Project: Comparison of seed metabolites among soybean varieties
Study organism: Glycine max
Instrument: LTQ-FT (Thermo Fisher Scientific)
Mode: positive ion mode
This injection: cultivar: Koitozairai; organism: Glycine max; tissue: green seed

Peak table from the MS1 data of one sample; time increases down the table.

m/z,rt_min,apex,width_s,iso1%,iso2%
610.213,19.56,8.3e2,95,-,-
523.145,19.59,4.9e3,14,-,-
524.148,19.59,2.8e3,9,-,-
188.017,19.63,9.2e2,137,-,-
405.197,19.63,8.7e2,48,-,-
473.202,19.67,2.8e3,14,-,-
490.212,19.67,1.5e3,10,-,-
249.206,19.67,1.5e3,24,-,-
1141.659,19.71,1.4e3,44,-,-
1102.579,19.71,8.9e2,59,-,-
597.121,19.76,3.9e3,12,36,-
540.612,19.76,2.5e3,15,-,-
597.097,19.76,2.4e3,12,-,-
550.250,19.76,1.9e3,12,-,-
810.942,19.76,1.7e3,46,58,-
447.115,19.79,6.7e3,10,31,-
447.102,19.79,5.1e3,10,-,-
447.109,19.79,4.1e3,10,-,-
447.139,19.79,4.0e3,10,-,-
597.161,19.79,3.0e3,15,49,57
1044.269,19.79,2.4e3,10,-,-
614.185,19.79,2.2e3,10,-,-
378.015,19.79,1.9e3,10,-,-
1118.553,19.87,9.8e2,29,-,-
441.233,19.92,2.5e3,11,-,-
441.236,19.92,2.5e3,11,-,-
584.139,19.92,1.6e3,13,-,-
551.854,19.92,1.1e3,44,-,-
1139.614,19.92,9.2e2,22,-,-
567.146,19.96,2.3e3,19,-,-
304.634,19.96,1.3e3,52,-,-
704.276,20.01,6.5e3,11,-,-
252.087,20.01,2.6e3,13,-,-
469.354,20.01,2.6e3,192,-,-
376.019,20.01,2.0e3,101,-,-
584.174,20.01,1.2e3,13,-,-
1147.759,20.01,1.1e3,19,-,-
810.894,20.01,1.1e3,64,-,-
1119.777,20.05,1.5e3,37,-,-
378.050,20.05,1.2e3,24,-,-
1119.815,20.05,1.0e3,44,-,-
1124.708,20.05,9.6e2,29,-,-
610.271,20.10,2.5e3,11,-,-
552.265,20.10,1.9e3,11,-,-
559.342,20.14,8.1e2,36,-,-
911.284,20.19,4.5e3,16,-,-
609.269,20.19,1.3e3,32,-,-
1102.538,20.19,9.5e2,122,-,-
559.353,20.19,8.6e2,19,-,-
595.141,20.23,2.5e3,11,-,-
595.181,20.23,2.4e3,13,-,-
379.041,20.23,2.0e3,11,-,-
612.210,20.23,9.6e2,63,-,-
486.208,20.28,4.0e3,13,-,-
554.150,20.28,2.3e3,16,-,-
382.107,20.28,2.0e3,15,-,-
469.190,20.28,1.4e3,10,-,-
537.105,20.28,1.3e3,16,-,-
537.124,20.32,5.8e3,18,-,-
382.103,20.32,4.5e3,10,-,-
537.136,20.32,9.3e2,13,-,-
996.282,20.36,3.1e3,8,-,-
224.186,20.36,9.6e2,66,-,-
811.375,20.36,9.1e2,29,-,-
391.087,20.41,3.7e3,21,-,-
298.567,20.41,2.5e3,13,-,-
266.232,20.41,2.0e3,59,-,-
298.570,20.41,1.6e3,10,-,-
307.083,20.41,1.6e3,15,-,-
391.077,20.41,1.0e3,21,-,-
391.275,20.41,8.7e2,45,-,-
614.185,20.45,6.8e3,13,19,24
519.095,20.45,5.7e3,10,-,-
597.162,20.45,4.8e3,10,-,-
597.130,20.45,4.5e3,13,-,-
614.159,20.45,3.1e3,15,-,-
307.080,20.45,1.9e3,10,-,-
1104.708,20.45,1.3e3,90,-,-
647.246,20.49,3.2e3,10,-,-
599.160,20.49,3.0e3,16,-,-
1101.642,20.49,1.1e3,23,-,-
609.307,20.53,1.9e3,190,-,-
380.026,20.58,9.6e2,50,-,-
584.174,20.62,5.7e3,11,-,-
273.076,20.62,4.4e3,11,-,-
584.186,20.62,4.3e3,13,27,-
702.261,20.62,4.0e3,11,-,-
567.103,20.62,3.2e3,11,-,-
567.089,20.62,3.2e3,11,-,-
811.920,20.62,2.0e3,39,-,-
283.562,20.62,1.9e3,11,-,-
292.076,20.62,1.8e3,11,-,-
378.016,20.62,1.7e3,16,-,-
540.613,20.62,1.5e3,39,-,-
198.185,20.62,1.3e3,59,-,-
1118.853,20.62,1.2e3,64,-,-
1150.290,20.67,5.3e3,11,-,-
595.166,20.67,3.6e3,11,-,-
283.565,20.67,2.5e3,11,-,-
1175.411,20.71,2.0e3,11,-,-
1093.985,20.71,1.6e3,11,-,-
382.030,20.71,9.5e2,16,-,-
810.829,20.71,8.2e2,36,-,-
611.234,20.76,1.8e3,14,-,-
1119.647,20.76,1.1e3,35,-,-
1119.817,20.76,1.0e3,34,-,-
609.255,20.80,3.2e3,95,31,-
476.206,20.80,3.1e3,21,-,-
628.260,20.80,2.2e3,14,-,-
249.206,20.80,1.6e3,56,-,-
1141.657,20.80,1.2e3,25,-,-
733.246,20.85,4.1e3,19,-,-
1119.691,20.85,1.7e3,40,-,-
380.023,20.85,1.4e3,127,-,-
616.189,20.85,1.3e3,11,-,-
537.105,20.89,3.7e3,13,-,-
554.130,20.89,3.6e3,13,-,-
554.159,20.94,2.5e3,15,-,-
553.120,20.94,1.8e3,10,-,-
626.279,20.94,1.3e3,31,-,-
810.349,20.94,1.2e3,41,-,-
379.030,20.94,8.7e2,49,-,-
613.140,20.98,6.3e3,12,39,-
630.167,20.98,4.6e3,12,-,-
378.040,20.98,3.0e3,18,-,-
667.297,20.98,2.8e3,12,-,-
1039.236,20.98,2.2e3,10,-,-
308.116,20.98,2.1e3,25,-,-
304.638,20.98,1.2e3,37,-,-
811.465,20.98,8.5e2,33,-,-
671.291,21.02,5.8e3,9,-,-
810.394,21.02,1.5e3,25,-,-
609.215,21.02,9.4e2,23,-,-
376.019,21.06,2.1e3,56,-,-
380.038,21.06,1.6e3,136,-,-
810.852,21.06,1.0e3,34,-,-
503.211,21.09,2.7e3,20,-,-
405.197,21.09,8.4e2,39,-,-
1111.392,21.17,5.7e3,26,70,-
236.184,21.17,2.2e3,56,-,-
251.547,21.20,5.4e3,14,22,-
167.707,21.20,5.3e3,7,-,-
167.704,21.20,4.9e3,11,-,-
502.618,21.20,4.9e3,11,-,-
252.059,21.20,4.2e3,14,-,-
504.149,21.20,3.7e3,15,-,-
167.709,21.20,3.4e3,11,-,-
521.149,21.20,3.3e3,11,-,-
503.188,21.20,3.2e3,11,-,-
502.575,21.20,2.8e3,9,-,-
504.167,21.20,2.7e3,13,-,-
377.041,21.20,2.5e3,68,-,-
252.061,21.20,2.4e3,9,-,-
502.634,21.20,2.2e3,9,-,-
503.251,21.20,1.9e3,12,-,-
734.210,21.20,1.8e3,17,-,-
167.699,21.20,1.7e3,15,-,-
503.227,21.20,1.5e3,11,-,-
503.007,21.20,1.4e3,9,-,-
167.706,21.23,6.6e3,11,-,-
251.549,21.23,6.6e3,11,18,-
251.551,21.23,5.7e3,12,21,-
167.704,21.23,4.9e3,14,-,-
167.702,21.23,4.8e3,11,-,-
378.038,21.23,4.7e3,17,-,-
548.176,21.23,3.8e3,9,-,-
502.567,21.23,2.7e3,11,-,-
252.064,21.23,2.2e3,18,-,-
378.029,21.23,2.1e3,141,-,-
1123.708,21.23,1.3e3,77,-,-
520.145,21.26,5.8e3,15,-,-
251.568,21.26,4.5e3,11,-,-
1022.258,21.26,3.5e3,13,-,-
167.708,21.26,3.5e3,18,-,-
1005.362,21.26,3.4e3,11,-,-
1494.545,21.26,3.3e3,18,-,-
167.705,21.26,3.0e3,11,-,-
376.032,21.26,2.4e3,147,-,-
167.710,21.26,1.7e3,7,-,-
534.143,21.29,6.2e3,9,-,-
266.559,21.32,4.2e3,7,-,-
810.875,21.35,1.8e3,20,-,-
937.297,21.38,4.1e3,10,-,-
589.192,21.38,3.4e3,8,59,-
1123.678,21.41,4.1e3,106,-,-
610.258,21.41,9.3e2,15,-,-
667.267,21.45,5.3e3,9,-,-
810.326,21.45,1.6e3,8,-,-
380.042,21.45,8.6e2,17,-,-
538.228,21.53,5.3e3,9,-,-
626.245,21.53,4.1e3,13,-,-
597.145,21.53,2.6e3,11,-,-
236.184,21.53,2.4e3,46,-,-
534.248,21.53,1.6e3,11,-,-
1123.707,21.53,1.0e3,13,-,-
553.119,21.57,6.8e3,13,-,-
503.174,21.57,4.1e3,16,-,-
1029.251,21.60,6.5e3,13,56,-
985.226,21.60,5.1e3,9,-,-
434.090,21.60,4.1e3,9,-,-
